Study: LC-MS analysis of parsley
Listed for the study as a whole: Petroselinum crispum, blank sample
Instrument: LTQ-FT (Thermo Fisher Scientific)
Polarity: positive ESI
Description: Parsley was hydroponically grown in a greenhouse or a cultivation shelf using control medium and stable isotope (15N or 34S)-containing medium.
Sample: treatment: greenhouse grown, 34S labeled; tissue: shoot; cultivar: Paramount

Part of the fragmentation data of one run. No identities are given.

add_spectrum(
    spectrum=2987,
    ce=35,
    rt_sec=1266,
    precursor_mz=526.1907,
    m_z=np.array([159.017,165.059,181.949,183.140,334.109,345.092,352.019,362.208,385.161,408.000,428.145,443.225,481.890,508.008,508.960]),
    rel=np.array([7,6,100,16,4,15,4,7,18,5,54,9,6,16,7])
)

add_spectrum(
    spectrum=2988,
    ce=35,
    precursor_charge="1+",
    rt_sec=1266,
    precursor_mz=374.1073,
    m_z=np.array([166.044,182.235,183.036,241.156,270.790,278.792,313.106,329.339,331.181,339.794,356.412,357.143,357.900]),
    rel=np.array([8,100,63,17,7,9,6,7,8,14,8,69,7])
)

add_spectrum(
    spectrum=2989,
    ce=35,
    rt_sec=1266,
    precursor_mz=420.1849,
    m_z=np.array([135.969,147.015,165.027,182.007,329.921,401.859]),
    rel=np.array([12,2,18,100,3,5])
)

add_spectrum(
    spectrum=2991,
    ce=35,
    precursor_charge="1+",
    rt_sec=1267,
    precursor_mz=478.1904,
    m_z=np.array([136.077,147.029,165.031,182.015,459.982]),
    rel=np.array([2,3,18,100,6])
)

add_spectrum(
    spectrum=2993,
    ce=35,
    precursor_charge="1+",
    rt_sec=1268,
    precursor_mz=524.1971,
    m_z=np.array([182.164,183.091,184.041,236.069,290.099,318.267,325.035,334.046,336.335,351.067,384.137,385.176,427.931,434.107,508.034]),
    rel=np.array([100,3,5,14,14,6,9,14,7,24,17,7,90,7,26])
)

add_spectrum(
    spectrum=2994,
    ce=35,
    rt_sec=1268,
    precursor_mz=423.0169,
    m_z=np.array([171.024,182.040,182.989,260.016,276.191,277.215,317.015,320.801,332.989,360.842,364.108,377.094,379.117,387.008,391.290,395.056,405.033,407.011]),
    rel=np.array([4,13,6,3,6,4,10,5,4,4,4,9,12,7,3,4,100,4])
)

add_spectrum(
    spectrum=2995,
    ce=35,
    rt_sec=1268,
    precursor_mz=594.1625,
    m_z=np.array([181.935,188.820,255.174,359.058,376.813,394.906,401.966,413.013,527.919,547.760,575.739]),
    rel=np.array([62,3,3,17,17,33,2,100,3,3,2])
)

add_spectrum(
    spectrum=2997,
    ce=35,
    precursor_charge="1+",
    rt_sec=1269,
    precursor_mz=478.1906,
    m_z=np.array([136.066,146.972,165.067,182.094,459.990]),
    rel=np.array([2,4,17,100,4])
)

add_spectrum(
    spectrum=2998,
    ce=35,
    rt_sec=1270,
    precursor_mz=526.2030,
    m_z=np.array([147.136,165.964,182.049,183.017,183.967,188.192,346.329,358.226,363.719,366.971,398.407,409.269,423.719,428.138,429.803,483.255,508.208,509.056]),
    rel=np.array([7,6,100,55,52,10,9,6,8,12,8,6,11,24,10,17,10,12])
)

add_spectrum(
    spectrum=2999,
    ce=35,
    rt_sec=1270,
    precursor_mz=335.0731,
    m_z=np.array([148.850,172.129,173.062,186.833,206.232,212.262,229.176,257.124,261.179,270.252,273.032,289.081,291.300,292.732,293.809,299.356,316.323,317.158]),
    rel=np.array([17,25,43,15,20,19,16,13,21,14,21,48,13,13,23,17,100,70])
)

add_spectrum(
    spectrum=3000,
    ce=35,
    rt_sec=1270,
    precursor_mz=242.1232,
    m_z=np.array([84.102,128.099,129.116,144.090,152.026,168.095,177.853,179.962,182.093,183.128,188.778,196.123,197.113,206.084,207.023,213.858,224.044,225.050]),
    rel=np.array([7,4,4,3,2,4,5,3,7,13,3,36,16,4,4,13,100,18])
)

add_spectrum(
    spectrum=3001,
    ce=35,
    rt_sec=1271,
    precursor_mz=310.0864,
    m_z=np.array([117.906,145.994,163.994,180.950,188.143,234.981,292.009,293.038]),
    rel=np.array([3,2,23,100,2,14,9,3])
)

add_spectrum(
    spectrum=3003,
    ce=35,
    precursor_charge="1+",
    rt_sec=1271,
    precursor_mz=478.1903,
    m_z=np.array([136.851,146.850,148.005,164.960,165.950,181.962,183.124,461.024]),
    rel=np.array([4,5,6,15,16,92,100,12])
)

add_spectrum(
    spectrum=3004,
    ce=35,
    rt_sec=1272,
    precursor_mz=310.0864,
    m_z=np.array([145.895,163.933,180.962,235.025,292.061,293.120]),
    rel=np.array([2,24,100,11,9,3])
)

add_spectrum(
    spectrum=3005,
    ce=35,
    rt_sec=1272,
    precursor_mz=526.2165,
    m_z=np.array([165.046,167.202,182.145,183.138,184.160,290.044,304.375,334.839,346.220,352.047,384.994,402.052,428.074,482.025,508.040,508.974]),
    rel=np.array([35,9,100,60,41,24,14,11,15,23,54,30,71,36,49,25])
)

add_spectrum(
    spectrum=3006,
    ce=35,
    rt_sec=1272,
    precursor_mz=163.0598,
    m_z=np.array([81.027,88.932,91.081,92.923,101.078,102.968,104.882,107.053,116.156,116.973,120.096,121.030,126.958,130.953,132.106,134.958,144.997,146.031]),
    rel=np.array([3,5,2,3,2,10,4,19,9,100,4,13,4,3,3,39,56,4])
)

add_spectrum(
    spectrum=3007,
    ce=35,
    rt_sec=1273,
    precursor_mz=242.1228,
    m_z=np.array([83.996,97.967,143.930,164.093,168.188,177.965,179.994,182.060,183.110,185.141,196.165,197.098,198.107,200.928,206.179,214.157,223.960,225.053]),
    rel=np.array([7,4,3,4,4,6,4,4,15,3,49,24,5,11,4,6,100,10])
)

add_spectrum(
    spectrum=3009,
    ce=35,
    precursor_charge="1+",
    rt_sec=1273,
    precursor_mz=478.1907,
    m_z=np.array([136.171,148.074,164.944,165.984,182.008,183.024,460.924]),
    rel=np.array([3,3,22,14,100,71,4])
)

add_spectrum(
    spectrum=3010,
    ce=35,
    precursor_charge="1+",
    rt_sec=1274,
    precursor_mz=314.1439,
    m_z=np.array([134.912,135.944,159.160,173.129,212.074,218.811,227.099,227.882,243.228,253.055,269.116,271.135,274.209,278.897,279.865,285.125,300.200,301.075]),
    rel=np.array([100,68,9,8,28,23,7,8,15,9,17,42,20,12,40,8,17,9])
)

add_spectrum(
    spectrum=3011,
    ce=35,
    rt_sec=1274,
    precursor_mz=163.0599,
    m_z=np.array([80.898,83.100,84.869,88.954,90.965,96.928,98.908,102.939,104.908,106.967,115.045,117.008,118.867,120.040,121.014,126.972,134.965,144.929]),
    rel=np.array([3,2,3,5,4,3,3,14,7,27,6,100,3,2,16,11,26,57])
)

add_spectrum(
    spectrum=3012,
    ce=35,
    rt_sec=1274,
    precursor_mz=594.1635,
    m_z=np.array([182.123,189.022,356.199,358.763,376.438,377.115,381.065,394.877,413.033,458.025]),
    rel=np.array([41,4,2,23,4,17,3,25,100,2])
)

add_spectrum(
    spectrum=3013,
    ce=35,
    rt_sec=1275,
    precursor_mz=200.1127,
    m_z=np.array([102.044,108.065,114.983,122.109,122.876,124.078,126.006,130.012,134.017,135.979,152.119,153.936,157.924,158.942,164.020,168.050,181.998,183.079]),
    rel=np.array([4,4,5,10,4,4,8,7,5,7,21,21,4,15,17,5,100,32])
)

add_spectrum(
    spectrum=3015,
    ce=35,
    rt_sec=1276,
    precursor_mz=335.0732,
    m_z=np.array([130.108,136.859,155.191,172.152,172.858,188.217,203.871,205.857,241.825,245.035,249.040,261.126,275.941,289.077,289.984,299.139,316.324,317.152]),
    rel=np.array([18,23,15,15,65,25,29,19,14,28,13,18,18,60,19,26,52,100])
)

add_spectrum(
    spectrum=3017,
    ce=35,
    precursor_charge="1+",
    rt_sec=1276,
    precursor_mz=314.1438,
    m_z=np.array([135.002,136.055,138.072,153.053,159.188,193.974,218.912,227.890,255.121,269.091,271.117,274.082,278.765,279.750,284.918,291.901,300.151,301.106]),
    rel=np.array([100,74,11,12,9,8,10,9,9,34,46,26,31,53,7,12,32,12])
)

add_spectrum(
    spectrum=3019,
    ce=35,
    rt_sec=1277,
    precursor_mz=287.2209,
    m_z=np.array([124.914,174.965,187.029,191.131,202.904,217.132,222.779,225.023,226.974,228.054,241.067,243.155,244.977,245.778,255.082,268.807,270.779,278.103]),
    rel=np.array([12,13,16,5,100,9,10,42,13,8,16,18,7,8,11,48,9,12])
)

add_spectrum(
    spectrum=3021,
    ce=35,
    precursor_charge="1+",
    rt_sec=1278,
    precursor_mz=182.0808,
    m_z=np.array([135.990,164.969]),
    rel=np.array([25,100])
)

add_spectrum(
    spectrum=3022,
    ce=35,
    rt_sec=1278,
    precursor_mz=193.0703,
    m_z=np.array([86.935,129.059,133.018,136.892,139.035,147.013,147.940,150.976,156.883,163.015,174.861,176.057]),
    rel=np.array([3,12,3,5,5,100,2,4,37,10,71,4])
)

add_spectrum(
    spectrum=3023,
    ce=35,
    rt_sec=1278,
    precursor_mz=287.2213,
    m_z=np.array([98.970,124.150,125.024,133.105,163.041,174.871,185.006,203.135,205.973,223.035,224.916,226.001,227.135,241.036,259.222,264.033,268.964,270.171]),
    rel=np.array([9,12,19,6,11,19,8,100,16,12,41,9,6,13,8,7,82,10])
)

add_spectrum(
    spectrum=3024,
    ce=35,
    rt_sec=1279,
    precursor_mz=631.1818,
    m_z=np.array([439.166,448.966,468.861,484.850,495.315,595.285,613.400]),
    rel=np.array([100,12,9,4,7,22,14])
)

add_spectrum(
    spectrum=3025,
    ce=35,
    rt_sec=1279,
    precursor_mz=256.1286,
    m_z=np.array([97.002,99.031,113.992,124.001,130.102,154.973,210.032,212.161,228.147,238.276,239.019]),
    rel=np.array([14,10,26,5,4,100,4,6,3,10,19])
)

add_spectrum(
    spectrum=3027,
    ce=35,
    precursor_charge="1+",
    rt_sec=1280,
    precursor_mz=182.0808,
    m_z=np.array([136.004,164.951]),
    rel=np.array([23,100])
)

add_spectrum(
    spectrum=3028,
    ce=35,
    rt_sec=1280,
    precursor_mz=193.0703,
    m_z=np.array([86.928,128.882,133.076,137.117,138.987,147.072,148.185,156.985,160.900,163.060,164.200,165.038,174.937,175.965]),
    rel=np.array([3,14,3,3,3,100,2,45,2,9,5,13,63,5])
)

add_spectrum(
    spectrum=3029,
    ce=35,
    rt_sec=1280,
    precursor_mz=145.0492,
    m_z=np.array([98.931,126.948]),
    rel=np.array([27,100])
)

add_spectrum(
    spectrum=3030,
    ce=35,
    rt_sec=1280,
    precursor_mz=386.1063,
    m_z=np.array([136.116,164.990,182.035,340.400,350.220]),
    rel=np.array([5,16,100,4,2])
)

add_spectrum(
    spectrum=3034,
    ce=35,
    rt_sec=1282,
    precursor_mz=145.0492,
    m_z=np.array([99.037,126.995]),
    rel=np.array([28,100])
)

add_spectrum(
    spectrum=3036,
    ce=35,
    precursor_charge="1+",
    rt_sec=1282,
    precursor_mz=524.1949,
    m_z=np.array([165.052,182.046,343.350]),
    rel=np.array([28,100,2])
)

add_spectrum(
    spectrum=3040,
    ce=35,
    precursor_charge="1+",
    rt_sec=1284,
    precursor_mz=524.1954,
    m_z=np.array([165.009,182.083,343.951]),
    rel=np.array([16,100,6])
)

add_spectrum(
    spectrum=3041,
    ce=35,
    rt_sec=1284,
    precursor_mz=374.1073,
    m_z=np.array([147.921,164.841,182.081,193.015,211.218,212.247,215.210,225.940,237.152,273.243,296.293,312.289,313.959,327.895,328.932,344.227,356.057,356.834]),
    rel=np.array([12,11,90,7,13,10,14,17,8,13,8,6,17,10,27,21,100,13])
)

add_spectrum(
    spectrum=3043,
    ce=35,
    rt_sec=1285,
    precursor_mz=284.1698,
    m_z=np.array([86.956,94.953,135.059,136.015,150.150,151.973,163.101,180.119,222.952,230.784,238.094,239.097,247.153,249.108,252.818,266.111,266.979,270.131]),
    rel=np.array([9,12,14,8,12,100,12,8,8,47,27,15,17,60,10,72,9,48])
)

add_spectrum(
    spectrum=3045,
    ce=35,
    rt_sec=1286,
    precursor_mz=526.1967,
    m_z=np.array([182.092,183.200,259.014,364.100,366.822,376.953,384.822,397.134,408.111,427.877,430.004,510.123]),
    rel=np.array([100,22,7,16,11,6,37,19,10,20,7,8])
)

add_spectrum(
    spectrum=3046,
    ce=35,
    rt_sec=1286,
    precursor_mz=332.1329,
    m_z=np.array([107.960,136.007,152.024,170.036,314.126]),
    rel=np.array([3,2,7,7,100])
)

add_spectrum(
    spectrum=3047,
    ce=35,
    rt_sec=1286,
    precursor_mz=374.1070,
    m_z=np.array([124.134,136.151,147.928,156.042,173.026,182.107,200.104,212.064,233.243,282.071,297.829,328.764,329.400,332.889,342.044,355.276,356.011,357.746]),
    rel=np.array([3,5,4,5,7,100,3,10,4,3,3,7,3,13,3,8,5,4])
)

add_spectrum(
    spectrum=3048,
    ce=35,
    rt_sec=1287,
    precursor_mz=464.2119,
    m_z=np.array([135.958,147.028,164.997,182.007,194.061,195.103,212.065,283.171,302.160,334.271,335.061,418.402,446.058]),
    rel=np.array([10,3,13,100,4,2,3,4,4,3,3,4,16])
)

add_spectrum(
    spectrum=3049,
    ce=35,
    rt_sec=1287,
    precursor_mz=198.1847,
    m_z=np.array([68.963,78.930,80.919,82.929,86.049,92.994,94.906,97.028,100.061,107.075,111.024,114.138,120.985,125.027,128.096,163.069,180.026,181.064]),
    rel=np.array([44,20,54,100,26,36,54,90,28,56,41,25,52,22,29,24,92,19])
)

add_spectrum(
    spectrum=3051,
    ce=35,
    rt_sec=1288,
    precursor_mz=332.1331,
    m_z=np.array([107.912,136.058,152.029,170.042,314.117]),
    rel=np.array([2,2,7,8,100])
)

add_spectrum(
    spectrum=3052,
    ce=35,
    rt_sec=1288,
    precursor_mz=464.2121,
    m_z=np.array([146.937,164.892,182.000,194.995,302.019,365.317,367.867,446.311]),
    rel=np.array([8,11,100,3,2,2,3,4])
)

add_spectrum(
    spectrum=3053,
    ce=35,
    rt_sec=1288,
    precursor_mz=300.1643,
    m_z=np.array([119.981,121.060,135.975,137.993,165.849,202.259,210.171,237.728,240.208,254.285,255.169,264.781,272.218,281.971,283.120,284.111,286.135,291.015]),
    rel=np.array([23,8,15,12,5,5,5,16,10,20,14,6,7,99,73,21,100,17])
)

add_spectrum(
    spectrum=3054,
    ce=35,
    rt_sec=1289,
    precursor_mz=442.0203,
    m_z=np.array([129.140,182.060,182.882,225.037,261.876,266.803,280.317,282.783,318.363,322.358,345.652,368.040,370.003,381.927,395.988,406.033,423.296,424.077]),
    rel=np.array([16,40,15,27,34,22,16,15,15,21,33,69,29,29,100,15,23,92])
)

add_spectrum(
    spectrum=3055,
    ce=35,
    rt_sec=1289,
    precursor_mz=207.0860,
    m_z=np.array([88.987,106.979,111.019,122.994,126.918,128.910,132.984,145.064,146.941,150.958,160.943,162.075,176.117,177.028,179.021,183.851,189.003,190.955]),
    rel=np.array([23,4,6,3,6,18,53,42,17,100,7,8,5,8,10,9,79,4])
)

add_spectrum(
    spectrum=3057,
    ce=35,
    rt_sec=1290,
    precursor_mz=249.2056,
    m_z=np.array([100.897,114.872,116.953,123.116,172.991,174.927,189.106,202.795,204.117,230.996,232.069]),
    rel=np.array([6,28,9,4,100,10,4,2,3,23,2])
)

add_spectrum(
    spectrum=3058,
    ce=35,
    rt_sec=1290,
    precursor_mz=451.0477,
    m_z=np.array([136.002,181.994,229.061,245.021,251.126,275.094,291.330,298.899,316.912,320.970,322.364,353.234,391.008,406.901,419.225,433.033]),
    rel=np.array([5,77,8,29,10,7,13,4,5,9,10,9,100,30,9,50])
)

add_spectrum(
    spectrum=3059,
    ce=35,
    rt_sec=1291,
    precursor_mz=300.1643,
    m_z=np.array([120.048,120.972,138.082,201.990,208.051,214.251,217.832,219.223,237.259,254.099,255.109,255.985,269.075,272.197,281.935,283.118,284.080,286.040]),
    rel=np.array([12,5,11,6,7,3,4,6,3,10,7,12,3,3,79,56,10,100])
)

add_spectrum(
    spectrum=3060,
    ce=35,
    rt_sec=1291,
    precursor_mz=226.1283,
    m_z=np.array([120.155,163.008,180.107,181.193,185.037,190.987,198.085,205.057,208.079,208.898,209.992]),
    rel=np.array([2,5,14,3,5,4,3,2,46,100,3])
)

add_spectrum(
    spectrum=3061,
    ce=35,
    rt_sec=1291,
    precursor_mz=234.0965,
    m_z=np.array([105.118,122.089,167.878,169.094,172.067,174.134,174.947,177.985,188.038,189.926,192.854,198.081,206.038,211.071,216.072,217.156,218.999,224.995]),
    rel=np.array([8,13,5,7,4,4,4,4,14,16,86,18,8,14,100,28,9,4])
)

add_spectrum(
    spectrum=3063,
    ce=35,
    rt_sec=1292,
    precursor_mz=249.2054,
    m_z=np.array([100.952,114.894,116.909,126.848,133.038,172.965,174.871,188.992,193.081,205.161,231.077,232.143]),
    rel=np.array([6,34,11,3,3,100,9,4,3,3,26,4])
)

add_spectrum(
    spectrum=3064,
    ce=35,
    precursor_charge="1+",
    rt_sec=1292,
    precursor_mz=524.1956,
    m_z=np.array([164.955,182.036,183.101,184.156,291.093,300.160,346.170,364.219,385.214,396.225,397.040,427.965,464.871,465.860,481.896,490.978,505.814,507.893]),
    rel=np.array([11,100,22,14,18,19,12,24,20,13,17,39,13,11,12,16,15,67])
)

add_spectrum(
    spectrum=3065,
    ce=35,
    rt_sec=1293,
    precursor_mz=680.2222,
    m_z=np.array([211.069,254.891,281.099,307.213,322.917,356.413,364.828,377.009,453.127,454.911,470.926,495.792,498.899,530.480,545.749,662.260,663.046]),
    rel=np.array([12,17,13,70,23,11,100,17,20,29,26,23,12,10,11,85,10])
)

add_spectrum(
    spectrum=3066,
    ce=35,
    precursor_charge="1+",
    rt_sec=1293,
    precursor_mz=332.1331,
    m_z=np.array([152.075,153.021,170.029,171.054,314.141,315.165]),
    rel=np.array([4,4,4,6,14,100])
)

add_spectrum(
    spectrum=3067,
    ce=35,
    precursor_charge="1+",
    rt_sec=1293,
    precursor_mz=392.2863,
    m_z=np.array([122.143,131.974,148.978,149.964,167.124,182.110,184.199,230.178,238.962,261.088,262.131,278.970,279.951,333.156,345.972,349.943,373.933,375.388]),
    rel=np.array([4,3,100,23,13,7,5,3,3,9,7,14,21,12,19,3,7,3])
)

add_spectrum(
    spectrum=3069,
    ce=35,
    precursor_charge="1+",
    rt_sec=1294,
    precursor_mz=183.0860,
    m_z=np.array([68.930,99.038,110.983,128.982,135.978,137.011,141.854,146.976,165.001,165.977]),
    rel=np.array([3,2,3,10,5,11,16,55,100,50])
)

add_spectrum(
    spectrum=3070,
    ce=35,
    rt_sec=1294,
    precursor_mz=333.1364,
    m_z=np.array([152.006,153.117,170.057,171.005,314.373,315.185]),
    rel=np.array([4,4,5,5,20,100])
)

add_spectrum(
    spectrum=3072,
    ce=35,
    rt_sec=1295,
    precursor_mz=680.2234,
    m_z=np.array([281.010,298.829,306.923,314.141,314.885,323.116,364.941,437.233,453.357,455.068,471.153,472.257,488.584,496.264,621.043,645.431,661.693,662.772]),
    rel=np.array([16,37,7,10,15,15,100,14,17,11,36,52,9,14,12,8,19,34])
)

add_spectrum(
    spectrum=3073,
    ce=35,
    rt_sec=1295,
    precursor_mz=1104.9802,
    m_z=np.array([1086.799]),
    rel=np.array([100])
)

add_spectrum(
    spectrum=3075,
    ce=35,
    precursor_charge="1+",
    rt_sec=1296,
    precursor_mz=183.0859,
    m_z=np.array([68.895,99.016,110.939,129.016,136.009,137.045,141.918,147.010,164.996,165.944]),
    rel=np.array([3,3,3,10,3,15,14,53,100,55])
)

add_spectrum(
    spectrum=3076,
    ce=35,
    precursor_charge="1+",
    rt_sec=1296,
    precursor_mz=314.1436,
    m_z=np.array([108.138,116.976,131.838,134.995,136.003,152.138,272.922,278.162,278.996,295.157,296.028,296.735]),
    rel=np.array([2,8,3,100,4,3,3,7,23,5,21,92])
)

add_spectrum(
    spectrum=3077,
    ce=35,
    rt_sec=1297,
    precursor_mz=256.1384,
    m_z=np.array([97.035,99.090,108.867,113.986,124.067,126.043,130.027,141.061,155.055,166.024,181.059,190.804,196.042,208.063,210.200,212.027,228.105,239.013]),
    rel=np.array([5,5,3,12,35,3,16,3,53,3,2,4,7,2,11,10,7,100])
)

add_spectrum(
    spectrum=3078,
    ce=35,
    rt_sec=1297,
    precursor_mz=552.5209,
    m_z=np.array([239.201,294.846,326.163,332.057,359.780,374.096,382.966,406.235,415.946,418.235,419.137,445.271,453.975,467.294,495.038,508.027,509.229,535.031]),
    rel=np.array([100,28,45,23,21,16,38,21,25,39,31,87,31,28,44,11,40,20])
)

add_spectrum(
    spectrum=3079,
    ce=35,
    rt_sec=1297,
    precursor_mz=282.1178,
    m_z=np.array([122.053,136.130,149.015,150.118,169.902,173.995,183.179,192.029,199.890,201.182,235.857,237.140,237.986,249.933,253.995,264.034,265.029,266.069]),
    rel=np.array([6,7,6,27,14,15,6,10,100,25,77,8,11,16,11,47,17,64])
)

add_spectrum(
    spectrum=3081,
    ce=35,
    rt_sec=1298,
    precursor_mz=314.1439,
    m_z=np.array([107.918,116.917,131.941,134.986,136.020,152.079,271.092,278.785,286.170]),
    rel=np.array([4,9,6,100,5,5,2,31,4])
)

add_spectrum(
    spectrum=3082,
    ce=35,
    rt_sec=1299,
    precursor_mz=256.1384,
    m_z=np.array([97.068,99.002,113.958,123.937,130.100,155.058,195.946,210.056,211.267,212.121,215.101,221.050,228.124,238.243,239.089]),
    rel=np.array([2,5,6,20,13,27,3,7,2,9,2,2,2,38,100])
)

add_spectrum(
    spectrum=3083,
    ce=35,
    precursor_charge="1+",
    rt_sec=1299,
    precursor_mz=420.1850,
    m_z=np.array([136.087,164.971,182.040]),
    rel=np.array([5,12,100])
)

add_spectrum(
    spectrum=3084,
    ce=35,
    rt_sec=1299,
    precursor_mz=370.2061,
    m_z=np.array([115.092,131.980,181.942,208.077,215.209,239.128,265.217,278.330,279.863,281.948,306.247,324.166,328.226,329.116,334.990,338.090,352.207,353.027]),
    rel=np.array([2,100,4,8,3,3,2,3,2,3,3,7,8,2,3,2,6,4])
)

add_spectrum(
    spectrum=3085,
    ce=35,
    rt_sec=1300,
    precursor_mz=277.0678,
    m_z=np.array([161.085,217.136,230.978,235.091,249.249,258.231,259.056]),
    rel=np.array([3,2,5,100,2,2,9])
)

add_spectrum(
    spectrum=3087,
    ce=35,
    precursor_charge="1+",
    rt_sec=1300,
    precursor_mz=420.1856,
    m_z=np.array([136.008,146.989,165.016,182.077]),
    rel=np.array([8,2,15,100])
)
